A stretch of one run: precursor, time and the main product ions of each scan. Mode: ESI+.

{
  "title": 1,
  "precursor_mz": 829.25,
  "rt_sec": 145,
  "productMz": [303.8586,416.2622,446.4769,567.0032,591.8054,620.1467,646.5693,685.4319,696.3351,767.4481,773.3347,783.2897,784.1600,785.1948,806.3583,811.0403,813.0969,813.8746],
  "rel": [244,140,144,185,205,162,188,177,219,343,175,172,253,450,221,999,366,226]
}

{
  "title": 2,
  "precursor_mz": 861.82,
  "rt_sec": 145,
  "productMz": [551.1655,594.1550,649.7188,728.3480,776.1338,780.9386,798.9370,807.2028,809.0498,817.1699,825.4178,826.1995,829.2095,831.0461,839.6436,842.4407,843.1757,844.2369],
  "rel": [91,81,82,90,75,84,187,143,143,299,129,77,123,97,102,168,999,133]
}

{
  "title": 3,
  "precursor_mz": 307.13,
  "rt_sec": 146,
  "productMz": [178.0157,202.0598,244.0491,245.1371,246.1638,247.0880,248.0857,261.0896,262.0884,263.0932,264.2029,271.0827,278.1501,279.2124,288.1891,289.1016,290.0833,298.2881],
  "rel": [60,68,63,109,99,110,51,118,163,211,86,106,72,88,329,999,338,48]
}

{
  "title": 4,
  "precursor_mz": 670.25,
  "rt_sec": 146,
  "productMz": [460.1605,551.6371,582.9649,590.1718,611.1625,616.4351,626.1075,627.2084,633.2065,634.1884,635.2239,638.7457,641.0378,647.6848,651.2172,652.1368,653.0729,661.0981],
  "rel": [49,63,50,88,50,67,120,70,56,48,77,52,56,88,81,999,291,107]
}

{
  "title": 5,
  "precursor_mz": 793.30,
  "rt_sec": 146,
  "productMz": [341.2109,380.8977,437.0458,438.1513,491.0007,575.3499,590.1955,649.1166,669.0669,688.9978,716.9783,733.2398,736.0704,749.2959,757.0411,762.0463,771.5211,775.2447],
  "rel": [78,68,67,63,68,88,83,67,69,70,82,81,98,259,81,106,101,999]
}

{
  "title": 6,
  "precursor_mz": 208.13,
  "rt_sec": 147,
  "productMz": [107.9288,122.9982,136.0429,146.0692,146.9489,148.0482,149.0515,162.0672,163.1166,164.0825,166.0549,166.9986,177.0712,179.9460,189.9936,191.0982,193.2081,198.9387],
  "rel": [81,65,55,58,53,110,69,152,67,379,126,49,54,227,999,175,54,79]
}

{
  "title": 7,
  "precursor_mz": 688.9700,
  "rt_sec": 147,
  "productMz": [420.4366,563.2991,607.2408,608.5872,618.1329,626.1799,628.0004,635.3049,644.1594,648.1956,652.1478,653.3035,670.1267,671.0220,672.0818,672.8694,679.1189,680.2230],
  "rel": [58,103,69,139,85,117,92,91,240,134,239,260,999,760,130,87,62,56]
}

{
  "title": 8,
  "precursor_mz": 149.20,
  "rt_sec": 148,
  "productMz": [86.9084,87.9484,97.9781,103.0847,104.9773,107.0835,108.0309,108.9815,113.0406,114.9102,117.0874,119.1600,120.9616,121.9549,126.0483,130.9387,131.8579,140.1244],
  "rel": [125,33,216,76,212,349,85,79,63,84,44,190,999,40,33,989,547,206]
}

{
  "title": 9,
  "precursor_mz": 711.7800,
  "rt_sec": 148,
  "productMz": [372.9652,449.2262,466.1996,485.9001,523.9261,534.8812,551.8871,555.1592,575.2975,631.3015,649.0944,650.2639,667.1021,668.0961,676.1193,693.0499,694.1557,695.1746],
  "rel": [137,117,90,91,81,106,86,92,103,82,122,83,563,240,394,999,789,156]
}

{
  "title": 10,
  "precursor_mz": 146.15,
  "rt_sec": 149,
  "productMz": [73.9019,85.9470,128.0555],
  "rel": [54,999,726]
}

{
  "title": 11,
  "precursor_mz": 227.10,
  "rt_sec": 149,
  "productMz": [162.9751,163.9490,165.1383,167.0831,167.9847,169.0201,180.9784,182.0948,182.9293,185.0383,191.0650,199.0261,208.1508,209.0061,210.1022],
  "rel": [38,33,50,111,55,41,185,42,88,49,87,84,118,999,159]
}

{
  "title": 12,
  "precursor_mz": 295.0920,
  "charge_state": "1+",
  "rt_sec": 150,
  "productMz": [231.0597,233.1504,234.1024,236.0831,248.1204,249.0183,250.1978,251.0222,258.0534,259.1355,265.0988,267.1052,276.1609,277.0758,278.0597],
  "rel": [30,57,52,37,68,80,59,126,32,57,37,46,206,999,144]
}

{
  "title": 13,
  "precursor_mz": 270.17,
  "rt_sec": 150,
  "productMz": [156.0512,182.0406,196.1142,208.0363,210.0961,211.1130,211.9701,224.0448,225.0663,226.1323,227.1370,228.1917,234.0109,239.9052,242.1579,252.0959,253.0111,260.8142],
  "rel": [187,39,58,48,253,40,33,196,54,104,46,68,107,31,68,999,132,44]
}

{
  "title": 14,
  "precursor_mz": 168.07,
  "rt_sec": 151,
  "productMz": [97.9451,109.9303,112.0770,123.9915,125.8958,126.9193,138.0231,139.9328,149.9639,150.9020],
  "rel": [33,45,51,45,999,32,40,93,439,70]
}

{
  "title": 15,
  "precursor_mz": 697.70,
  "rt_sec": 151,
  "productMz": [473.2440,527.4625,535.1547,580.2355,601.2377,616.6828,631.2675,635.2461,637.2755,644.4225,653.1843,654.1082,660.9778,662.4070,679.1331,680.1870,681.2144,688.5617],
  "rel": [79,117,101,81,94,86,95,144,132,96,381,233,227,79,983,999,360,107]
}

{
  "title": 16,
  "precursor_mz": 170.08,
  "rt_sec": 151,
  "productMz": [97.9988,108.9943,109.9677,110.9707,111.9872,124.0032,126.1017,126.9579,128.0159,140.0202,141.9741,152.0207,152.9213,161.0823],
  "rel": [42,40,136,92,35,117,45,33,451,32,93,999,112,47]
}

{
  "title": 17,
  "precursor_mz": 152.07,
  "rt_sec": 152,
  "productMz": [82.0741,82.8725,83.8676,93.1086,97.0279,107.9422,108.9517,109.9668,110.9429,111.9155,121.0060,121.9485,123.0514,124.1030,125.0260,133.9934,134.9518,142.8410],
  "rel": [42,293,56,36,40,47,73,999,421,79,33,35,42,641,101,479,340,32]
}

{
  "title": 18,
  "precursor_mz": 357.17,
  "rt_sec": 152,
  "productMz": [212.0217,225.1331,254.1931,268.2234,286.2151,293.0911,295.2865,297.0557,298.1420,311.0673,312.1326,313.0565,314.0998,321.0330,322.1291,338.1611,339.0561,340.0654],
  "rel": [38,77,592,53,72,64,92,47,148,127,87,137,49,113,47,199,999,246]
}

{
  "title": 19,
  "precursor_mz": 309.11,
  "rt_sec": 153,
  "productMz": [123.9588,183.9884,246.1134,247.1627,248.1365,249.0872,262.1526,263.1245,264.1639,265.0981,266.1963,272.1195,273.0733,280.1975,281.1713,290.1686,291.1189,292.0454],
  "rel": [90,39,36,113,78,57,86,135,139,168,45,37,67,42,53,386,999,197]
}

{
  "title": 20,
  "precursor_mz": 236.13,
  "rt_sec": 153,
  "productMz": [149.9097,160.1617,162.9900,174.0665,176.0557,177.1457,178.0878,180.0175,189.9970,191.1748,192.1341,193.2059,194.1853,200.0737,208.1203,218.0445,219.0964,220.9772],
  "rel": [46,45,57,97,190,68,40,69,299,106,188,63,81,72,175,999,193,44]
}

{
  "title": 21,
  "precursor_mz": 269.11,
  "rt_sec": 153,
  "productMz": [181.0761,195.0882,205.0251,207.1207,208.0270,209.0435,209.9704,220.9540,223.0370,223.9831,225.1469,233.0134,241.0408,250.0936,251.0565,252.0082],
  "rel": [34,47,45,60,36,90,60,37,201,60,171,100,61,75,999,194]
}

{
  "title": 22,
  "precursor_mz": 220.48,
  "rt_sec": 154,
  "productMz": [139.1032,149.9755,160.0060,161.0584,161.9719,164.0919,174.0843,175.0546,175.9894,177.0368,177.9750,179.1004,187.9914,192.0416,193.0242,202.0302,203.0314,204.0627],
  "rel": [122,70,174,97,121,71,276,239,236,285,329,161,94,236,164,999,818,162]
}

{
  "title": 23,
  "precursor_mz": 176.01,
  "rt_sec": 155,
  "productMz": [101.9269,113.9730,116.0079,119.9579,129.9943,131.0430,133.0098,133.9892,140.0481,144.1022,145.9978,146.9407,148.0493,157.0653,157.9937,159.0574,159.9280,161.1922],
  "rel": [113,105,163,96,461,86,272,483,85,129,80,236,923,569,999,362,93,69]
}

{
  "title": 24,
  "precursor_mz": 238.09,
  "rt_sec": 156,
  "productMz": [176.1252,178.1210,179.0101,187.0889,192.1078,194.0922,210.1077,220.0175,221.1731],
  "rel": [112,37,67,56,52,46,48,999,58]
}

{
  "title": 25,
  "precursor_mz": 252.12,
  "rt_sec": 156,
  "productMz": [166.0851,178.1162,180.0462,188.1421,190.2262,192.0963,193.0676,194.0449,206.0957,207.1196,208.1829,210.0905,216.2018,224.1867,233.0363,234.1122,235.1560,252.1239],
  "rel": [72,49,98,55,56,184,66,104,192,54,209,61,61,105,94,811,115,999]
}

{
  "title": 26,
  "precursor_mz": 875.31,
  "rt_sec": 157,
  "productMz": [399.4611,446.9613,493.2833,519.1213,534.2059,687.0964,689.5888,742.3927,745.2086,760.2188,775.0823,776.9861,816.2173,831.2217,832.4459,834.9094,857.2579,858.1688],
  "rel": [89,145,103,92,92,162,301,114,151,97,138,143,149,255,110,164,999,100]
}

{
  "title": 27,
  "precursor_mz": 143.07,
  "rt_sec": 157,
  "productMz": [82.9826,87.0498,96.9496,98.0941,99.0874,99.9728,100.9240,101.9297,110.8701,112.9957,114.9451,124.9381,125.9222],
  "rel": [67,64,213,37,69,50,116,193,582,42,209,999,92]
}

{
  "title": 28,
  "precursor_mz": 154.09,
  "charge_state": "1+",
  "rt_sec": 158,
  "productMz": [80.9059,94.9245,95.9735,98.0311,108.0174,109.0285,110.0101,111.0064,111.9273,113.0627,122.0490,126.0068,135.9546,136.9751],
  "rel": [46,97,39,48,57,72,45,70,999,65,96,390,599,122]
}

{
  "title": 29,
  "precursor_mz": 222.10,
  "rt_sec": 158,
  "productMz": [87.9749,116.0639,130.0013,146.0702,148.0566,156.0809,162.1095,164.0662,176.0451,177.0740,178.0160,179.0566,180.0400,194.0784,203.1352,204.0194,205.0854,207.0630],
  "rel": [190,81,108,115,697,78,79,76,170,58,130,67,142,163,132,999,113,69]
}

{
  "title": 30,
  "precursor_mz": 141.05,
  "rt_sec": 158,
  "productMz": [71.0260,80.9147,85.0140,95.0290,97.0386,98.0864,98.9395,100.0926,109.0139,112.1261,112.9598,122.9278,123.9811],
  "rel": [41,145,41,209,100,134,266,36,225,40,269,999,153]
}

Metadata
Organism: Ircinia campana
Mass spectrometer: 7T LTQ FT Ultra, Thermo Fisher Scientific
Material: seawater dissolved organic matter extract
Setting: near-shore hard bottom reef
Method: reverse phase LC, positive ESI, FT-ICR
Treatment: exhalent seawater
Dataset: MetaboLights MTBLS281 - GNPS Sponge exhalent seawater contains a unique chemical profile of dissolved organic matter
